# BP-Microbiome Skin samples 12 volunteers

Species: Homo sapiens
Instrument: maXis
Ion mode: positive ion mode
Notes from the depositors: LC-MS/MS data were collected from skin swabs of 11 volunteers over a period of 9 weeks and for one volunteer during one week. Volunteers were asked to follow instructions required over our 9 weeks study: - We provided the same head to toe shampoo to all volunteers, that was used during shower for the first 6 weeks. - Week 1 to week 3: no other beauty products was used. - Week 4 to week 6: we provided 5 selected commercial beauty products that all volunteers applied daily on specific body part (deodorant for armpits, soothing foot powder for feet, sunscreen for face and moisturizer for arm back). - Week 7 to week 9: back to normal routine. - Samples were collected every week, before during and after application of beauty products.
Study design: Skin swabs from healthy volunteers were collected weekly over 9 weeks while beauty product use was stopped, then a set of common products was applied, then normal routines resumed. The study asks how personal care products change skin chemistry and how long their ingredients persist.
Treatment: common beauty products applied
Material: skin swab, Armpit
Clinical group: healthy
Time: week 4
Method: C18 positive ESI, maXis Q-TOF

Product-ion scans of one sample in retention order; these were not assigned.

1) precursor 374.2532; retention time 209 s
128.1267,61.1  129.0532,52.2  145.0624,58.4  161.0019,46.0  167.1048,38.9  171.1352,41.6  175.0290,37.2  179.0919,45.1
205.1222,56.6  213.0815,38.1  242.1395,46.9  243.0405,37.2  253.9163,35.4  283.1047,33.6  290.1214,44.2  293.1801,39.8
306.0831,43.4  374.2545,100.0

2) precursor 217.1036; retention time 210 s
112.0461,24.7  151.9808,23.1  160.0523,10.6  161.0220,18.8  161.8682,11.4  188.0191,12.2  189.1056,19.2  191.0075,24.7
217.1027,100.0

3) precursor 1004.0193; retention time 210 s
133.0903,41.7  167.0404,35.1  309.0881,36.3  335.1816,32.7  401.0599,31.0  456.1793,35.1  467.1948,36.3  602.4088,44.0
667.2234,42.3  721.1333,36.3  813.8191,32.7  815.2261,34.5  849.2890,31.0  872.0444,31.0  894.0720,35.1  943.9795,100.0
952.1118,32.7  1002.2805,35.1

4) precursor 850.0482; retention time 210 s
175.0499,29.9  214.9571,25.5  237.9753,40.2  243.9461,27.4  256.9662,24.5  300.1509,34.3  309.1860,25.0  319.9211,24.0
411.9412,41.2  431.9440,26.5  451.9476,25.5  510.5883,29.4  621.0076,24.5  656.9729,25.5  704.8117,25.5  808.0024,100.0
808.9981,71.1  850.0450,42.7

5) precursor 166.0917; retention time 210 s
84.0435,47.5  84.9607,63.4  105.0284,43.6  120.0801,56.4  124.0885,100.0  125.0869,44.6  126.9682,47.5  131.0685,55.5
143.9991,57.4  148.0367,53.5  149.0203,55.5  150.0875,22.8  166.0919,69.3

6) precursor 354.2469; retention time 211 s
103.0758,33.2  109.0012,29.2  129.0892,29.6  144.0059,25.1  147.1021,17.6  173.1509,30.7  193.1176,23.1  194.9924,27.1
217.0840,16.1  225.1147,21.6  295.1163,19.6  297.8238,16.1  307.1375,18.6  335.0396,28.6  351.1513,18.1  354.2438,100.0

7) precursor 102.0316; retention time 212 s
79.0157,88.4  88.0219,100.0  97.0286,37.6

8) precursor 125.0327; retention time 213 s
79.0483,37.4  84.9603,50.3  90.0348,22.4  99.8937,4.1  112.9675,14.3  125.0308,100.0

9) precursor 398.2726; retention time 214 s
89.0642,24.8  103.0700,21.2  117.0950,17.6  147.1025,20.0  175.1027,22.0  178.1169,19.6  187.1100,29.2  195.1147,29.6
217.1487,20.8  250.0445,20.8  267.1541,18.4  303.1964,22.0  305.0823,17.6  329.0378,23.2  361.0850,23.6  379.2041,17.6
381.2411,24.0  398.2724,100.0

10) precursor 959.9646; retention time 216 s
163.0795,17.0  291.0838,25.1  296.1968,17.0  325.2079,21.9  364.3940,20.6  432.9736,17.4  491.2669,21.1  552.1237,17.8
627.1658,24.3  713.9611,18.2  727.2107,21.5  753.6988,22.3  756.3097,22.7  770.7835,21.1  791.0480,21.5  831.3167,18.2
958.2930,17.4  959.9612,100.0

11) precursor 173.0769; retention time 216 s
126.1319,32.8  128.1357,18.7  129.0667,30.8  132.0019,34.8  133.0606,32.3  144.9595,20.2  148.9718,18.2  149.9780,22.7
150.0170,26.8  154.9879,18.2  173.0778,100.0

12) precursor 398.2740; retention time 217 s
103.0737,34.1  119.0498,49.6  129.0938,45.9  187.1669,43.7  192.9327,47.4  210.9164,39.3  235.1868,26.7  247.0170,40.0
249.1147,43.0  297.1553,36.3  314.2081,25.9  329.1927,27.4  341.1437,41.5  354.2201,32.6  356.9153,32.6  381.3126,42.2
382.2409,50.4  398.2692,100.0
